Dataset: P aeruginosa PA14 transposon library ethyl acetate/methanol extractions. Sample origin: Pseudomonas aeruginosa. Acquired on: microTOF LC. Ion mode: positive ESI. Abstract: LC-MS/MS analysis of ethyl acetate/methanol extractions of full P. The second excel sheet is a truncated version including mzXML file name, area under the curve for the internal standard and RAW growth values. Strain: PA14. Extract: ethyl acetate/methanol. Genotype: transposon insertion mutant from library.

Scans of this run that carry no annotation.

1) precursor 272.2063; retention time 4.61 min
large, above 33% of base peak: 159.070 272.203. medium, 8-33%: 172.077 184.077 270.186. small, below 8%: 130.066 146.057 158.061 160.074 168.081 173.082 175.065 185.081 186.089 188.071 198.091.

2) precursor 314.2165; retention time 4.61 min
large, above 33% of base peak: 159.069 314.214. medium, 8-33%: 158.060 160.074 162.055 172.076 175.064 184.077 186.091 188.073 198.093 296.205. small, below 8%: 173.081 174.059 176.070 183.071 185.084 196.075 210.091 211.095 212.111 216.104.

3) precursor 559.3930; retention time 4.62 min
large, above 33% of base peak: 270.187 272.200 288.195. medium, 8-33%: 273.204 289.201. small, below 8%: 132.042 159.075 172.080 184.071 218.051 269.265 271.182 274.171 275.180 287.182 290.198 298.226 300.189 358.202 458.205 516.549.

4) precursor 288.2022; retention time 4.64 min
large, above 33% of base peak: 288.199. medium, 8-33%: 159.070 175.064 186.090. small, below 8%: 130.068 144.047 146.061 147.068 158.061 160.071 162.055 172.076 173.082 176.068 187.092 188.073 189.077 198.092 200.106 214.123 270.186 286.183.

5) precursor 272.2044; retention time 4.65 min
large, above 33% of base peak: 159.069 272.200. medium, 8-33%: 172.077 184.078 185.081 270.186. small, below 8%: 92.047 120.045 130.065 147.072 158.064 160.075 168.078 173.084 175.066 176.061 186.069 187.056 188.072 189.077 198.092 200.099.

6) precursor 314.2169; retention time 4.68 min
large, above 33% of base peak: 159.069 172.076 175.065. medium, 8-33%: 130.065 146.061 158.059 160.073 162.057 174.057 176.071 183.071 184.077 185.083 186.089 188.073 196.074 198.092 200.107 202.086 216.104 230.119 296.201.

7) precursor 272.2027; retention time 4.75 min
large, above 33% of base peak: 159.070 272.202. medium, 8-33%: 168.080 172.074 175.064 184.077 185.084 186.061 270.187. small, below 8%: 95.061 145.048 147.072 154.065 157.086 173.084 176.064 177.065 187.092 188.066 194.995 201.085 214.087.

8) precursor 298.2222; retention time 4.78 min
large, above 33% of base peak: 298.219. medium, 8-33%: 159.070 172.076. small, below 8%: 146.059 158.060 160.072 162.055 173.082 174.084 177.039 184.075 185.082 186.089 198.093 199.100 200.108 210.094 211.098 212.106 214.121 226.123 296.199.

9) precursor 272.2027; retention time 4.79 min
large, above 33% of base peak: 159.069 184.076 270.184 272.201. medium, 8-33%: 147.064 172.080 173.078 175.064 185.089. small, below 8%: 156.082 158.071 160.072 168.098 174.075 186.083 187.098 188.070 198.090 199.102 215.133 256.140 258.154.

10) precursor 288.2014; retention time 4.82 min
large, above 33% of base peak: 288.199. medium, 8-33%: 175.065 186.058 188.072. small, below 8%: 146.062 147.070 159.069 174.056 176.069 187.061 189.078 202.089 286.184.

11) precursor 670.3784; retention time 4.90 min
large, above 33% of base peak: 211.130 315.104 381.264 503.251 527.316. medium, 8-33%: 71.048 85.035 129.056 153.126 167.157 171.069 171.146 203.026 245.038 263.040 281.123 305.126 313.133 316.101 357.204 537.220 589.972.

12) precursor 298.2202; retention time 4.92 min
large, above 33% of base peak: 159.069 298.217. medium, 8-33%: 172.074 184.076 185.084. small, below 8%: 145.048 156.081 157.086 160.075 168.078 173.083 176.068 183.069 186.091 187.092 197.092 198.091 199.093 202.089 210.093 219.172 296.198.

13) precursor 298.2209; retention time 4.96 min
large, above 33% of base peak: 184.077 298.217. medium, 8-33%: 159.068 172.075 185.084. small, below 8%: 146.066 158.062 160.073 168.082 173.079 174.084 175.060 183.066 186.089 189.093 197.083 198.089 199.096 200.095 210.088 214.121 296.196.

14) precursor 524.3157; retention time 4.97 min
large, above 33% of base peak: 211.129 357.188 381.261. medium, 8-33%: 85.031 95.086 153.141 154.113 169.049 172.171 174.993 187.057 222.107 245.031 245.108 263.113 287.074 305.125 327.154 374.204 409.176 415.255 443.278.

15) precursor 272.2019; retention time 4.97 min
large, above 33% of base peak: 159.066 172.078 184.074 185.077 270.189. medium, 8-33%: 144.082 160.071 168.083 168.925 170.053 173.076 175.064 176.074 186.095 187.904 188.098 198.100 209.994 216.116 229.144 230.100 270.308.

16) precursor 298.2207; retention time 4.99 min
large, above 33% of base peak: 298.218. medium, 8-33%: 159.069 172.076 184.076 185.084. small, below 8%: 146.063 158.064 160.079 168.078 169.083 173.083 183.070 186.090 187.104 198.094 199.099 200.110 210.098 211.097 212.109 255.192 296.203.

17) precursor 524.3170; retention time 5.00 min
large, above 33% of base peak: 211.132 357.188 381.260. medium, 8-33%: 153.127 169.046 171.132 187.057 203.097 263.114 283.125 315.195 331.144 382.271 409.165. small, below 8%: 85.026 191.031 221.106 264.118 306.129 317.133 391.250 397.224.

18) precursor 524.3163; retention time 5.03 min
large, above 33% of base peak: 211.132 357.188 381.260. medium, 8-33%: 169.047 171.136 173.018 187.058 195.022 207.022 221.029 221.104 245.042 263.122 305.130 392.159 404.486 433.251. small, below 8%: 108.089 185.085 263.042 347.143 382.271.

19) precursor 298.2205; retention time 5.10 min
large, above 33% of base peak: 298.219. medium, 8-33%: 159.069 172.075 184.076 185.085 186.090. small, below 8%: 130.065 150.909 158.062 160.074 162.054 168.080 169.083 173.082 175.061 183.081 193.033 198.093 211.095 214.113 242.127 285.059.

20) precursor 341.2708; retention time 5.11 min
large, above 33% of base peak: 159.069 172.080 174.067 185.084 186.062 199.102 228.142 240.236 266.162. medium, 8-33%: 117.075 130.079 158.055 160.081 197.092 210.087 214.116 254.155 268.163 312.226 324.235 339.208.

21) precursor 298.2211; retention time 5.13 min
large, above 33% of base peak: 298.218. medium, 8-33%: 159.069 172.077 184.076 185.085 186.090. small, below 8%: 130.062 144.021 145.051 156.074 158.059 160.072 163.054 168.083 170.062 173.080 187.097 198.092 199.098 200.105 214.116 240.157.

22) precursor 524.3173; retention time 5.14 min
large, above 33% of base peak: 211.130 357.186 381.261. medium, 8-33%: 153.131 169.046 171.139 203.034 245.042 272.164 287.115 305.135 382.269. small, below 8%: 101.063 172.146 185.014 263.118 270.202 282.182 283.103 347.130 349.152 515.781.

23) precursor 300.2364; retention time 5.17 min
large, above 33% of base peak: 298.219 300.234. medium, 8-33%: 159.069 172.076 184.077 185.083. small, below 8%: 160.074 161.081 168.082 173.084 186.091 198.092.

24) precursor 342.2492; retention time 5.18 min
large, above 33% of base peak: 159.067 172.077 324.234 340.229. medium, 8-33%: 158.051 160.076 162.053 170.095 174.065 183.069 184.080 198.099 200.103 214.085 216.116 223.030 230.120 239.131 242.154 244.114 258.143 283.199.

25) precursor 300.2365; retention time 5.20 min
large, above 33% of base peak: 298.217 300.233. medium, 8-33%: 159.070 172.075 184.077 185.083. small, below 8%: 160.074 168.079 173.084 175.063 186.090 198.087 199.098 214.119.

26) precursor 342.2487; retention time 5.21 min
large, above 33% of base peak: 159.068 342.244. medium, 8-33%: 158.057 172.075 173.078 242.121 324.227 340.235. small, below 8%: 79.057 81.064 122.072 127.044 130.065 138.889 153.125 174.058 180.080 186.091 189.051 200.101 268.180 326.313.

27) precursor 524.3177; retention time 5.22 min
large, above 33% of base peak: 211.130 357.189 381.258. medium, 8-33%: 153.127 169.050 185.020 187.062 189.147 227.098 245.107 382.268 409.177. small, below 8%: 69.074 86.033 98.976 164.089 251.105 263.116 305.126 311.123 317.121 416.234.

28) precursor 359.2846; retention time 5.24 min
large, above 33% of base peak: 93.071 97.065 135.119 153.128 171.135. medium, 8-33%: 71.085 83.087 86.092 94.076 95.086 96.089 99.074 107.084 111.118 112.084 126.147 154.133 163.159 189.147 219.172 229.163 243.726.

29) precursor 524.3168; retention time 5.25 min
large, above 33% of base peak: 211.131 357.190 381.261. medium, 8-33%: 153.127 159.001 172.138 203.024 227.096 245.045 305.117 373.156 433.257. small, below 8%: 154.136 167.000 185.084 221.107 263.119 281.175 313.127 324.140 382.259 409.181.

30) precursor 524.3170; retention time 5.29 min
large, above 33% of base peak: 211.127 357.193 381.261. medium, 8-33%: 158.996 169.054 187.059 193.138 253.108 263.115 399.270 409.176 424.216. small, below 8%: 153.132 204.087 263.046 305.136 358.201 386.334 401.132 416.233 426.214 522.576.

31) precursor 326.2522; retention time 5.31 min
large, above 33% of base peak: 172.074 184.077 198.092 324.232. medium, 8-33%: 146.030 159.066 160.078 173.080 183.069 185.084 190.031 191.038 199.095 200.103 210.094 212.105 215.124 256.180. small, below 8%: 128.052 186.095 240.137 271.113.

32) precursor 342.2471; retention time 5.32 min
large, above 33% of base peak: 158.060 159.069 172.077 184.073 186.059 340.226. medium, 8-33%: 130.065 144.074 154.073 160.952 173.084 176.065 182.096 183.069 185.084 198.089 199.110 216.097 242.126 244.130 266.161 324.239.

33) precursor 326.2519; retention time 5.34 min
large, above 33% of base peak: 159.068 172.076 198.091 324.234. medium, 8-33%: 146.028 160.070 173.085 180.046 184.074 185.084 186.093 190.033 199.098 200.106. small, below 8%: 168.081 170.063 182.103 183.071 192.043 197.083 212.112 224.108.

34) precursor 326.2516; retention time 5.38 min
large, above 33% of base peak: 172.075 326.248. medium, 8-33%: 146.029 159.070 160.074 184.074 190.031 198.092 324.230. small, below 8%: 82.066 94.064 163.027 173.082 178.038 182.096 185.082 186.099 191.039 197.101 200.103 201.076 214.121.

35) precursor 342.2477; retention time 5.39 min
large, above 33% of base peak: 342.245. medium, 8-33%: 159.072 172.081 175.065 324.238. small, below 8%: 69.074 130.057 160.072 173.084 186.087 188.069 198.097 202.076 212.105 230.118 255.222 294.180 298.272 314.233 322.226 326.232 340.236.

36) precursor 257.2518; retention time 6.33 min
large, above 33% of base peak: 175.061 186.054. medium, 8-33%: 103.065 147.073 158.070 162.062 164.064 174.066 176.056 188.070 189.085 200.109 202.134 204.169. small, below 8%: 146.064.

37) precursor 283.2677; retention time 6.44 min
large, above 33% of base peak: 174.061 175.067 186.056 188.071. medium, 8-33%: 81.070 121.116 129.056 146.062 147.066 149.129 163.062 165.152 177.046 184.080 202.081 214.097.

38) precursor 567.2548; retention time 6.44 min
large, above 33% of base peak: 294.061. medium, 8-33%: 171.136 266.058 295.061 312.068 327.074 368.354 567.258. small, below 8%: 177.164 195.164 208.115 251.035 272.196 284.175 285.166 293.056 296.163 298.185 311.303 344.085 467.214.

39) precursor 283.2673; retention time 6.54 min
large, above 33% of base peak: 186.055. medium, 8-33%: 86.110 95.086 97.067 146.055 158.063 159.042 175.064 184.079 188.068 203.097.

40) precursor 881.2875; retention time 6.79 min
large, above 33% of base peak: 471.107 473.105. medium, 8-33%: 116.054 172.117 472.109 474.103. small, below 8%: 173.117 286.037 475.102.

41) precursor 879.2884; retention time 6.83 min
large, above 33% of base peak: 471.106 473.100. medium, 8-33%: 172.116 286.039 472.111 474.104. small, below 8%: 116.052 117.053 128.139 173.119 208.085 253.130 271.025 288.031 289.055 356.144 368.358 419.376 472.895 475.098 537.412 622.362.

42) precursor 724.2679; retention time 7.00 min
large, above 33% of base peak: 683.237 685.234 685.442. medium, 8-33%: 667.208 684.243 686.247 686.452. small, below 8%: 228.972 295.003 306.008 308.309 359.046 361.049 403.104 415.114 417.090 456.137 549.214 557.430 669.198 670.220 687.457.

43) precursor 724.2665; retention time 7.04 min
large, above 33% of base peak: 683.245 685.236 685.441. medium, 8-33%: 241.203 359.061 415.111 684.248 686.236 686.442. small, below 8%: 107.091 333.041 339.269 349.072 361.051 377.050 399.067 403.118 493.158 630.806 667.208 668.233 685.026.

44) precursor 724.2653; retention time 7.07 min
large, above 33% of base peak: 683.237 685.239 685.437. medium, 8-33%: 369.083 415.110 667.206 684.242 686.238 686.445. small, below 8%: 279.114 333.043 359.052 361.057 383.091 399.066 433.115 495.258 515.943 627.178 628.178 668.197 669.191.

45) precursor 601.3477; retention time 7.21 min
large, above 33% of base peak: 601.344. medium, 8-33%: 177.073 222.839 260.171 261.166 270.170 288.203 300.158 306.039 324.232 355.156 367.135 473.308 584.395 598.392 599.374.

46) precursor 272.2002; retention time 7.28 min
large, above 33% of base peak: 270.183 272.201. medium, 8-33%: 159.069 160.091 172.073 175.061 184.076 185.089 186.060 215.086. small, below 8%: 98.061 147.058 176.075 188.065 202.080 214.106 227.122 232.125.

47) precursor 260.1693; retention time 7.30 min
large, above 33% of base peak: 175.062. medium, 8-33%: 130.065 146.062 147.071 159.070 176.069 186.057 187.056 188.074 258.148. small, below 8%: 92.047 118.066 131.084 144.044 148.072 158.063 162.062 172.079 185.084 189.077 200.128 202.083.

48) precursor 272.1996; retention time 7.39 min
large, above 33% of base peak: 185.086 272.203. medium, 8-33%: 131.055 159.071 168.081 172.077 175.063 176.065 184.077 186.092 188.071 196.082 199.065 270.186. small, below 8%: 160.080 200.065 228.103 270.306.

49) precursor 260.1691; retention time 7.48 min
large, above 33% of base peak: 175.066 260.168. medium, 8-33%: 146.061 147.068 176.065 188.072. small, below 8%: 118.067 130.067 148.077 154.074 158.060 159.073 162.057 172.084 174.061 186.060 187.062 189.078 198.088 200.073 203.089 258.150.

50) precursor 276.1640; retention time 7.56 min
large, above 33% of base peak: 175.064 188.074 274.183. medium, 8-33%: 145.049 146.064 147.067 178.046 190.087 191.064 202.090 212.021 256.141 276.165. small, below 8%: 132.087 161.059 174.135 176.067 186.058 222.023.

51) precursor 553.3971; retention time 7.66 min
large, above 33% of base peak: 313.184. medium, 8-33%: 263.200 314.187 553.391. small, below 8%: 312.175 315.182 550.629 551.638.

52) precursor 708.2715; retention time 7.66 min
large, above 33% of base peak: 667.243 668.242 669.237. medium, 8-33%: 317.038 383.091 433.123 651.207 670.237. small, below 8%: 279.118 299.030 333.055 385.079 401.086 415.109 417.125 434.120 461.072 595.149 652.205 653.209 671.220 685.251.

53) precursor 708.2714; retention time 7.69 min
large, above 33% of base peak: 667.240 668.246 669.238. medium, 8-33%: 333.053 383.080 433.117 651.206 653.208 667.749 670.234. small, below 8%: 279.116 299.027 315.054 335.062 415.112 434.128 461.065 652.216 654.212 668.747 671.231 685.247.

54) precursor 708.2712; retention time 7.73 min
large, above 33% of base peak: 667.240 668.240 669.234. medium, 8-33%: 333.055 383.084 651.207 670.236. small, below 8%: 299.031 317.038 319.047 361.067 385.078 403.088 433.117 434.121 435.122 595.151 611.174 653.195 667.453 685.241 687.250.

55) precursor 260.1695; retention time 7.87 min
large, above 33% of base peak: 175.065 260.167. medium, 8-33%: 146.061 147.069 186.057 188.072 258.146. small, below 8%: 93.059 130.066 133.051 148.073 158.062 159.068 160.066 162.054 173.076 174.057 176.065 187.059 189.078 202.088 240.128.

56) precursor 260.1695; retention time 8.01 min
large, above 33% of base peak: 175.062. medium, 8-33%: 146.060 147.066 158.055 159.068 176.063 186.058 188.072. small, below 8%: 115.055 119.034 130.064 132.049 133.054 134.063 162.050 174.057 187.057 189.080 200.100 202.085 237.997 258.147.

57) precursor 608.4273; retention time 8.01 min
large, above 33% of base peak: 608.419. medium, 8-33%: 390.226. small, below 8%: 128.145 217.071 314.209 347.734 421.227 605.397 606.423.

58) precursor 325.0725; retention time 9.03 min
large, above 33% of base peak: 172.041 190.034. medium, 8-33%: 120.040 146.028 191.036 267.912 284.918. small, below 8%: 86.004 94.070 97.010 99.023 101.031 126.054 128.052 144.044 178.033 188.096 189.945 190.869 205.045 206.041 275.910.
